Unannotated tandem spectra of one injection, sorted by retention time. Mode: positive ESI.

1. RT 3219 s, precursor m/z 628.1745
[203.2032,1.2]|[269.2336,2.5]|[339.3821,1.2]|[341.3422,48.0]|[342.3257,9.6]|[594.4816,7.8]|[595.1631,100.0]|[609.8849,4.4]|[611.1310,73.7]|[611.9150,4.7]|[612.8716,2.5]|[613.8279,1.7].

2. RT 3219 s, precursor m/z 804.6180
[95.0851,2.0]|[102.0548,1.4]|[109.1007,1.3]|[124.9997,3.3]|[146.9816,12.5]|[184.0730,100.0]|[193.0371,1.1]|[221.0687,1.9]|[265.2515,1.2]|[313.2729,1.6]|[599.5018,3.4]|[605.5496,11.7]|[621.4838,16.5]|[745.4758,1.4].

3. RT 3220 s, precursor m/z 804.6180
[183.9760,9.6]|[605.6104,100.0]|[619.6383,4.1]|[621.5613,8.0]|[649.5677,3.8]|[663.6410,1.5]|[744.6111,7.2]|[745.5719,47.9]|[746.6178,74.2]|[786.6293,1.4].

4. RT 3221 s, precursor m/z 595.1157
[104.1066,13.0]|[147.0656,11.7]|[149.0446,34.2]|[151.0418,6.6]|[163.0601,18.8]|[221.0833,8.6]|[223.0797,7.1]|[237.0788,8.8]|[400.9835,27.9]|[401.9834,27.1]|[402.9815,100.0]|[418.9702,7.2]|[419.0005,7.2]|[420.9926,24.6].

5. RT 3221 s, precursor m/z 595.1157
[401.0780,9.7]|[402.0406,9.2]|[403.0560,27.1]|[417.2042,2.8]|[433.1284,1.2]|[489.0603,12.1]|[490.1614,14.2]|[491.0976,100.0]|[492.1359,3.0]|[507.1833,11.7]|[523.5417,3.4]|[576.6688,4.7]|[577.5945,6.2]|[578.5807,2.1].

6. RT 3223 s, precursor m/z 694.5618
[104.1067,1.0]|[124.9997,1.9]|[184.0730,100.0]|[185.0766,25.8]|[186.0774,10.6].

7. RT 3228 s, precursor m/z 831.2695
[183.9871,37.2]|[281.0715,1.2]|[355.1471,7.1]|[528.3902,1.4]|[647.6509,4.2]|[648.6700,15.5]|[649.6102,8.7]|[734.6909,1.6]|[745.6693,2.6]|[771.6858,6.2]|[772.5854,100.0]|[773.5800,42.7]|[813.8479,1.4]|[814.7792,3.6].

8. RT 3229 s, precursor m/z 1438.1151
[690.6226,4.9]|[691.8394,9.5]|[692.6121,100.0]|[693.5289,3.5]|[706.6178,11.3]|[746.5740,78.5]|[747.5663,8.8]|[748.6149,1.4]|[760.6082,16.4]|[761.6107,1.2]|[831.6658,1.2]|[875.6449,3.3]|[929.6497,10.9]|[1379.0278,5.2].

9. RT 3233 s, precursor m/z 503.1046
[147.0655,40.8]|[149.0447,93.3]|[167.0551,8.5]|[221.0842,26.8]|[239.0950,6.9]|[264.2704,2.1]|[281.0508,100.0]|[299.0611,57.3]|[326.9652,35.2]|[341.0173,24.6]|[344.9759,35.3]|[359.0283,11.7]|[399.0048,2.8]|[415.0362,38.5].

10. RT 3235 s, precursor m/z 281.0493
[123.1394,3.1]|[128.0826,4.4]|[151.1736,4.2]|[153.1792,3.1]|[156.2036,3.1]|[165.1760,3.4]|[179.1091,3.5]|[196.2387,4.2]|[221.2249,10.5]|[245.2199,45.9]|[246.3099,26.0]|[263.2398,100.0]|[264.3100,46.5]|[265.1587,6.0].

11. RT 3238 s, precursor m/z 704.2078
[183.9942,100.0]|[185.0545,3.9]|[266.2637,2.2]|[540.5991,3.2]|[541.6272,13.9]|[542.6852,15.6]|[549.5601,2.8]|[563.6058,26.4]|[597.0602,4.7]|[653.2866,1.2]|[669.1439,2.7]|[685.7482,4.5]|[686.6540,4.0].

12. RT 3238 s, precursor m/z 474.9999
[135.1142,5.3]|[141.1080,6.2]|[288.9460,6.3]|[303.2494,5.5]|[353.0712,4.6]|[363.2450,4.8]|[415.2970,4.9]|[418.4495,14.0]|[419.2782,18.5]|[439.4861,5.0]|[456.5251,15.9]|[457.4872,35.5]|[458.9961,100.0]|[460.0184,22.4].

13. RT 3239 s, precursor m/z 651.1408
[147.0654,29.2]|[149.0446,69.7]|[207.0319,11.4]|[221.0840,100.0]|[225.0425,24.7]|[239.0946,24.1]|[281.0504,18.8]|[285.0094,13.6]|[341.0171,33.4]|[355.0690,29.2]|[359.0278,20.4]|[400.9836,61.4]|[418.9942,14.0]|[475.0023,31.0].

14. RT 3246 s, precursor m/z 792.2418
[184.0436,60.4]|[184.9829,9.7]|[431.2101,2.5]|[503.1509,3.3]|[505.2758,5.8]|[551.4674,3.8]|[605.7108,12.5]|[606.6883,100.0]|[607.6596,18.7]|[650.6867,10.4]|[651.6508,50.4]|[742.7784,2.9]|[743.3915,8.8]|[757.3821,2.8].

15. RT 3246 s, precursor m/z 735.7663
[124.9994,2.1]|[146.9815,1.1]|[184.0729,100.0]|[185.0766,17.7]|[186.0772,4.5]|[368.3879,15.7].

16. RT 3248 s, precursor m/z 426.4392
[170.2059,17.0]|[198.2082,5.3]|[259.2271,5.1]|[296.2964,43.0]|[297.2476,8.7]|[356.4160,25.6]|[384.4545,6.4]|[408.4841,100.0]|[409.4220,36.1].

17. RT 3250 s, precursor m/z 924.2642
[147.0654,5.2]|[149.0446,12.9]|[207.0316,5.2]|[221.0839,6.7]|[223.0634,15.7]|[225.0424,10.2]|[266.9986,21.1]|[281.0504,32.9]|[285.0090,29.6]|[299.0610,20.9]|[341.0170,51.4]|[355.0690,100.0]|[359.0277,29.7]|[429.0876,11.5].

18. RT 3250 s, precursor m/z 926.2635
[149.0445,20.5]|[223.0629,18.8]|[266.9984,22.0]|[281.0506,35.2]|[285.0089,30.1]|[299.0610,22.1]|[341.0170,43.0]|[342.0174,19.9]|[343.0153,22.1]|[355.0691,100.0]|[356.0701,43.6]|[357.0672,54.2]|[359.0275,29.7]|[361.0254,14.8].

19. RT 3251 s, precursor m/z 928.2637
[281.0504,27.9]|[283.0473,32.4]|[285.0090,24.5]|[287.0065,22.8]|[299.0612,18.8]|[341.0162,25.9]|[342.0183,27.9]|[343.0150,35.3]|[355.0693,60.4]|[356.0695,62.2]|[357.0667,100.0]|[358.0674,31.4]|[359.0625,21.8]|[361.0268,22.2].

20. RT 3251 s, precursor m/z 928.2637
[355.0509,16.5]|[356.0530,13.8]|[357.0652,23.7]|[358.0662,8.4]|[371.0335,7.4]|[372.0984,7.0]|[373.0770,11.4]|[429.0994,16.9]|[430.1086,19.3]|[431.0920,40.7]|[432.0780,19.1]|[433.0886,14.0]|[447.1265,10.3]|[893.1124,100.0].

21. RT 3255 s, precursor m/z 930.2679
[356.1269,0.7]|[357.1509,1.8]|[358.1187,0.8]|[359.0627,0.8]|[373.1440,0.7]|[430.1017,0.8]|[431.1096,2.2]|[432.1094,1.9]|[433.0868,2.0]|[434.0894,0.7]|[449.1085,0.6]|[894.2238,1.3]|[895.2240,7.1]|[930.2592,100.0].

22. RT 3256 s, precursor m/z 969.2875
[327.0822,18.5]|[355.2012,51.5]|[519.5403,16.5]|[564.7414,23.3]|[599.2084,16.9]|[747.2954,21.7]|[773.7736,16.4]|[822.2560,55.1]|[854.8583,17.6]|[855.8640,20.5]|[908.7617,29.0]|[934.0236,40.3]|[953.3613,89.4]|[954.3287,100.0].

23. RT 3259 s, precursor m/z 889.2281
[282.9920,34.7]|[355.0071,64.0]|[356.0968,37.2]|[429.0339,90.3]|[430.1762,100.0]|[548.6450,21.0]|[629.5903,29.5]|[705.6411,79.4]|[807.6942,60.3]|[808.5630,32.6]|[830.7789,32.2]|[831.6177,48.2]|[872.6912,61.7]|[873.6581,22.4].

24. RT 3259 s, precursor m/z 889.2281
[146.9813,8.2]|[174.9207,5.1]|[184.0721,16.0]|[185.0539,6.0]|[283.0182,100.0]|[284.0222,19.3]|[285.0206,6.2]|[326.3850,5.3]|[553.3071,5.5]|[606.5579,13.3]|[607.5545,9.4]|[624.4997,10.3]|[862.3973,5.0]|[875.0683,5.5].

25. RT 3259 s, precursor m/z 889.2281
[283.0446,83.2]|[284.0823,24.4]|[341.0669,17.3]|[355.0535,25.6]|[429.1125,91.4]|[605.5768,13.4]|[606.6536,46.8]|[628.7274,42.6]|[629.7185,16.4]|[806.7010,57.1]|[807.7336,100.0]|[829.7127,25.4]|[870.7831,19.6]|[871.8357,21.0].

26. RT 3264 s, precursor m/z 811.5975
[110.0210,1.4]|[120.9660,4.9]|[124.9997,2.7]|[184.0731,100.0]|[185.0768,17.6]|[186.0776,4.7]|[207.9980,37.5]|[341.3046,1.7]|[605.5500,12.2]|[627.5320,6.1].

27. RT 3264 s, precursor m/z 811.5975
[183.9898,100.0]|[184.9954,19.4]|[186.0580,3.8]|[207.9171,35.9]|[341.2999,2.1]|[454.3714,1.7]|[528.3760,2.0]|[605.6042,31.1]|[627.6019,86.6]|[645.6209,2.0]|[714.6121,17.5]|[725.5401,31.7]|[752.6070,2.9]|[753.5410,21.2].

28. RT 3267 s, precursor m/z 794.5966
[184.0209,100.0]|[184.9788,17.1]|[185.9538,2.6]|[611.5594,7.4]|[652.5931,5.9]|[653.5845,8.7]|[735.5666,38.5].

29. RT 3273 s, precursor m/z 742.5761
[184.0146,23.9]|[476.3881,1.4]|[601.5702,100.0]|[602.2067,2.9]|[681.6462,2.0]|[682.5562,17.6]|[683.5202,7.0].

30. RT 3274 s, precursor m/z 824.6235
[183.9881,11.2]|[185.0004,5.0]|[222.0034,2.7]|[625.6189,21.0]|[639.6751,100.0]|[641.6481,3.0]|[683.7105,4.7]|[723.6472,3.3]|[726.4570,2.0]|[737.6594,1.9]|[742.7510,12.0]|[765.6733,7.6]|[766.6963,25.8]|[806.8521,6.1].

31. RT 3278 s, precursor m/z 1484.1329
[692.6464,1.1]|[716.6904,2.2]|[717.9951,8.8]|[718.6853,100.0]|[731.8881,1.5]|[732.6750,11.4]|[766.6611,77.2]|[767.6859,4.3]|[768.6541,2.8]|[780.6586,13.7]|[792.6888,1.3]|[901.7212,4.6]|[949.6708,9.2]|[1425.0746,5.4].

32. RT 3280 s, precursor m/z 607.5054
[134.9994,3.4]|[159.0871,3.2]|[225.0861,3.4]|[261.2842,4.3]|[265.2069,10.5]|[266.2056,10.3]|[267.2865,5.8]|[268.2463,4.3]|[277.2895,3.6]|[279.2567,100.0]|[309.2181,5.4]|[495.4258,3.2]|[551.3755,22.3]|[589.5959,14.6].

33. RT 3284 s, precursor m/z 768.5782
[184.0034,100.0]|[184.9980,16.8]|[185.9997,3.1]|[480.3750,1.2]|[481.4054,1.8]|[526.4258,3.4]|[527.4005,6.7]|[528.4594,2.3]|[585.6049,1.2]|[627.7336,1.4]|[708.6075,7.1]|[709.5444,10.0].

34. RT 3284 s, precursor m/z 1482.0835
[716.7352,53.8]|[717.6960,68.4]|[731.6620,12.5]|[735.6196,16.3]|[736.6409,21.1]|[737.6689,14.9]|[746.6808,12.8]|[747.7438,15.1]|[748.7461,30.9]|[749.7338,11.2]|[766.6887,70.6]|[767.7202,100.0]|[780.7012,13.2]|[1424.2571,13.9].

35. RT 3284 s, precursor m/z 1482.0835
[716.6100,74.7]|[734.6381,26.1]|[735.6179,39.5]|[736.7214,18.0]|[740.7242,12.2]|[746.4622,39.5]|[747.6725,41.1]|[748.6946,17.8]|[749.7229,10.8]|[760.7623,7.8]|[764.6152,9.0]|[766.6240,100.0]|[780.6964,13.0]|[899.7301,8.8].

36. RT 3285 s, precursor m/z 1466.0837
[720.6618,10.2]|[731.6158,21.5]|[732.6086,93.5]|[733.6019,70.6]|[734.5992,66.8]|[735.5806,100.0]|[736.7228,16.5]|[746.6113,10.4]|[747.7385,15.5]|[748.7362,13.7]|[917.6997,32.1]|[918.7064,58.3]|[919.6848,43.6]|[1408.0752,10.8].

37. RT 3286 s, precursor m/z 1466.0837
[718.6259,9.1]|[719.7418,14.6]|[720.7045,11.1]|[731.6298,40.9]|[732.6402,84.9]|[734.6193,100.0]|[735.6234,40.2]|[746.7037,18.7]|[747.7835,13.6]|[748.6738,21.7]|[915.5771,5.4]|[917.6687,57.3]|[918.7421,48.7]|[1407.2667,5.3].

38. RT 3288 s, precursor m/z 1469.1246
[734.7015,100.0]|[735.6455,89.2]|[736.4957,1.1]|[748.7158,14.8]|[749.7074,13.5]|[819.7391,1.0]|[820.7369,1.3]|[917.7152,5.1]|[918.7582,6.3]|[1410.1630,5.3].

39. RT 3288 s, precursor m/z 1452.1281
[716.7137,3.2]|[717.8505,6.5]|[718.6907,100.0]|[719.6603,5.1]|[732.0463,1.3]|[732.7405,10.9]|[734.6464,66.1]|[735.6412,6.5]|[736.6206,1.0]|[748.6711,14.1]|[803.7491,1.1]|[901.7329,3.5]|[917.7028,9.6]|[1393.1837,4.4].

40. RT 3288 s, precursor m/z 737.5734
[124.9995,3.1]|[184.0730,100.0]|[185.0766,35.6]|[186.0774,25.8]|[187.0807,3.3].

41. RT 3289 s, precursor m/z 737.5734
[183.9943,100.0]|[184.9862,38.3]|[185.9774,23.8]|[186.9800,2.7]|[497.4169,1.2]|[498.3635,1.1].

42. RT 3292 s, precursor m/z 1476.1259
[502.3985,1.2]|[718.6942,1.9]|[734.6340,92.6]|[735.2855,1.9]|[742.6426,100.0]|[748.6733,13.4]|[756.6674,14.7]|[758.7368,1.4]|[819.8170,1.2]|[917.6830,7.8]|[925.7550,5.3]|[1417.0927,5.9].

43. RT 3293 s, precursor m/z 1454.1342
[98.9838,3.7]|[104.1067,1.7]|[124.9996,11.3]|[184.0729,100.0]|[185.0765,10.7]|[186.0773,2.1]|[198.0887,1.4].

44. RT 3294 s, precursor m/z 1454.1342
[718.1709,5.1]|[718.8315,94.1]|[719.7273,100.0]|[720.6953,21.0]|[732.7155,11.1]|[733.7495,12.6]|[734.7347,60.3]|[735.6829,63.1]|[736.6706,13.8]|[748.6696,11.3]|[749.6904,14.1]|[917.7238,7.8]|[918.7670,10.2]|[1394.1741,5.9].

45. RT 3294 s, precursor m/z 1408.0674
[308.0653,2.1]|[640.5270,4.4]|[666.5190,2.4]|[690.5955,1.8]|[692.6859,2.1]|[718.6382,7.0]|[719.6562,1.6]|[734.6093,89.3]|[735.6226,100.0]|[769.7457,2.3]|[858.5801,20.5]|[859.3961,1.9]|[1349.0601,1.3]|[1391.1436,1.3].

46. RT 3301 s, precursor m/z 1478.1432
[717.6937,4.3]|[718.6490,100.0]|[732.6624,11.7]|[734.6193,20.9]|[743.7314,4.0]|[744.6741,35.7]|[748.7327,5.0]|[758.6737,4.0]|[760.6411,69.0]|[761.6716,3.0]|[774.7357,13.7]|[917.7068,3.0]|[943.6971,9.9]|[1419.2443,6.9].

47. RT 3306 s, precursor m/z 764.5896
[104.1066,1.1]|[124.9996,3.5]|[127.0038,1.2]|[184.0729,100.0]|[185.0765,43.4]|[186.0773,45.5]|[187.0807,10.2]|[188.0825,1.3].

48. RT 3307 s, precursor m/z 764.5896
[184.0335,100.0]|[185.0356,47.8]|[186.0095,52.3]|[187.0426,13.2]|[188.1037,2.8]|[499.5599,1.1]|[705.5894,11.2].

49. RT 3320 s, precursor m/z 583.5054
[201.1997,4.6]|[203.0799,8.6]|[261.2209,4.4]|[267.2302,6.8]|[269.1562,18.2]|[277.2387,6.6]|[279.2336,100.0]|[285.1631,17.2]|[287.2056,5.9]|[425.4477,4.8]|[491.5950,13.6]|[509.4329,10.2]|[547.5420,6.6]|[565.5076,30.0].

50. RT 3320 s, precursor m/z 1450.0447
[361.3221,8.2]|[362.3387,8.9]|[364.2990,36.8]|[365.2791,18.7]|[584.6342,8.4]|[690.6057,16.5]|[706.6794,6.3]|[707.6737,5.6]|[724.5022,51.9]|[725.5895,100.0]|[726.5817,49.0]|[760.5881,23.0]|[947.8109,27.4]|[948.9210,16.4].

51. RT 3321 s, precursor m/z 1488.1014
[669.7828,17.9]|[728.8506,26.9]|[744.7447,100.0]|[746.8486,7.8]|[762.8016,8.6]|[769.8188,7.0]|[782.8279,32.3]|[831.6772,7.1]|[884.9351,14.9]|[911.7490,17.4]|[921.4441,4.9]|[927.8206,15.1]|[943.7335,4.4]|[1429.0789,9.7].

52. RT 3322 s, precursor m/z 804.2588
[149.0447,12.1]|[184.0729,100.0]|[223.0634,14.1]|[225.0430,7.0]|[266.9985,14.8]|[281.0505,37.5]|[285.0092,21.4]|[299.0609,21.1]|[341.0171,41.1]|[355.0691,88.8]|[359.0279,25.2]|[415.0357,10.7]|[429.0878,12.5]|[605.5486,10.3].

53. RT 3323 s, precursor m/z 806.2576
[184.0064,11.4]|[281.0396,15.7]|[283.0496,9.1]|[355.0859,9.2]|[429.1549,16.2]|[430.1371,13.7]|[431.1210,23.6]|[447.1695,10.7]|[503.1483,25.3]|[504.1942,28.1]|[505.1662,67.7]|[606.6608,27.5]|[741.6889,8.8]|[743.1094,100.0].

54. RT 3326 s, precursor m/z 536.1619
[147.0657,18.4]|[149.0449,43.2]|[221.0845,14.9]|[223.0638,10.4]|[281.0511,100.0]|[282.0515,11.4]|[299.0615,55.7]|[300.0621,6.5]|[326.9658,13.5]|[341.0179,16.5]|[344.9764,13.6]|[359.0287,9.1]|[415.0370,47.6]|[416.0376,8.6].

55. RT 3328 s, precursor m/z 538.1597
[147.0653,27.7]|[149.0446,64.9]|[151.0413,19.1]|[221.0840,14.2]|[281.0505,83.5]|[282.0511,43.2]|[283.0477,100.0]|[299.0607,46.9]|[300.0615,22.9]|[301.0583,52.8]|[328.9622,16.7]|[343.0146,19.9]|[346.9732,18.9]|[417.0338,83.0].

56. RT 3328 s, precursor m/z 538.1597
[281.0924,10.6]|[282.0964,6.1]|[283.0711,13.9]|[299.0248,2.6]|[300.0978,1.4]|[301.0771,2.7]|[417.1290,1.3]|[504.4075,4.5]|[505.1992,48.1]|[520.3778,12.2]|[521.2089,100.0].

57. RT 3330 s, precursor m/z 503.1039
[147.0655,43.9]|[149.0447,100.0]|[167.0553,10.0]|[221.0842,27.3]|[239.0947,6.2]|[281.0508,95.7]|[299.0612,55.2]|[324.9862,3.7]|[326.9652,39.6]|[341.0174,18.6]|[344.9758,39.0]|[359.0283,11.2]|[399.0044,2.9]|[415.0364,14.9].

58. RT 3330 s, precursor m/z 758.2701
[183.9475,87.8]|[281.0735,5.8]|[341.0677,5.0]|[355.0503,19.9]|[371.1277,8.8]|[429.0657,100.0]|[445.0964,20.7]|[633.5951,12.2]|[651.0592,7.9]|[665.7878,5.3]|[667.0883,54.4]|[698.5210,29.2]|[699.5337,6.9]|[739.7429,3.7].

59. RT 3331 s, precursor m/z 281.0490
[135.1765,7.0]|[150.1702,34.1]|[167.2182,10.6]|[206.2361,7.1]|[221.1086,18.0]|[239.1955,13.4]|[262.2565,5.6]|[265.1167,62.1]|[267.0518,100.0].

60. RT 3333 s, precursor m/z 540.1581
[147.0654,17.5]|[149.0445,45.0]|[151.0413,32.9]|[281.0500,27.3]|[282.0507,28.7]|[283.0477,100.0]|[284.0479,35.4]|[285.0450,40.0]|[301.0582,55.8]|[302.0586,18.1]|[303.0559,22.3]|[417.0326,22.9]|[418.0339,24.5]|[419.0316,68.4].

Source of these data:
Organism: Homo sapiens
Mass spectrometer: LTQ Orbitrap Velos
Sample: material: Calu-3 2B4 cells; time: 24 hours; method: lipidomics, positive mode; treatment: mock infection
Project: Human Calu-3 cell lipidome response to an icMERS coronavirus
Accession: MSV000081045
